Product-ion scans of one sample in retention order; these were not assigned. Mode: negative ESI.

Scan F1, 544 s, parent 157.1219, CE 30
# ProductMz RelativeIntensity
75.007 19
85.103 2
89.023 9
93.052 4
98.938 21
113.096 3
113.925 76
139.076 3
157.122 100

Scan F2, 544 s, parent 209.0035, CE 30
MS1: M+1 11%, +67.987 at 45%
# ProductMz RelativeIntensity
76.969 5
80.051 3
127.000 100
127.036 5
141.015 20
166.983 9
191.055 4

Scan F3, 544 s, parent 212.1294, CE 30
# ProductMz RelativeIntensity
92.049 32
134.027 7
136.042 23
141.000 35
146.096 44
148.112 100
156.011 22

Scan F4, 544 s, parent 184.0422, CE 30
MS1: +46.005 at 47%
# ProductMz RelativeIntensity
76.968 6
94.979 5
166.032 10
182.026 1
184.042 100

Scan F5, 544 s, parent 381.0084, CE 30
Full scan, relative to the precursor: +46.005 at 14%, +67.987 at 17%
# ProductMz RelativeIntensity
70.899 3
80.890 3
142.146 3
174.991 18
217.002 100
217.038 5

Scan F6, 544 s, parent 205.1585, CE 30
# ProductMz RelativeIntensity
77.105 2
99.010 2
162.892 3
205.159 100

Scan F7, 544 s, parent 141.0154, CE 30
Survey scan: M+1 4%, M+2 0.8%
# ProductMz RelativeIntensity
71.083 79
76.073 100
82.006 75
83.910 72
88.060 72
94.050 69
106.116 96
109.098 86
112.001 68
113.867 73
113.971 98
118.071 81
118.129 79
121.866 76
122.854 75
123.888 83
127.170 74
134.841 80
135.914 81
135.999 75

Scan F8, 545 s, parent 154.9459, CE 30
# ProductMz RelativeIntensity
72.992 14
73.028 1
132.162 1
134.929 1
147.141 1
154.946 100

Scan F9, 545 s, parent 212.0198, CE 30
# ProductMz RelativeIntensity
92.049 32
134.026 5
136.042 22
141.000 36
146.096 45
148.112 100
156.011 19

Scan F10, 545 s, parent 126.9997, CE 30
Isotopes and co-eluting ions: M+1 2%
# ProductMz RelativeIntensity
81.890 100

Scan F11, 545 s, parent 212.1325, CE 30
# ProductMz RelativeIntensity
92.049 30
134.026 7
136.042 27
141.000 34
146.096 54
148.112 100
156.011 25

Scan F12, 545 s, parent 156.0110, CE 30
# ProductMz RelativeIntensity
78.972 3
79.980 4
92.049 46
143.867 1
156.011 100

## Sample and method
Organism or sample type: Homo sapiens
Instrument: Thermo Q Exactive Plus Orbitrap
Run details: material: jejunum lumen supernatant; method: CSH, negative mode; time: time point 16; factor: Time point 16
Title: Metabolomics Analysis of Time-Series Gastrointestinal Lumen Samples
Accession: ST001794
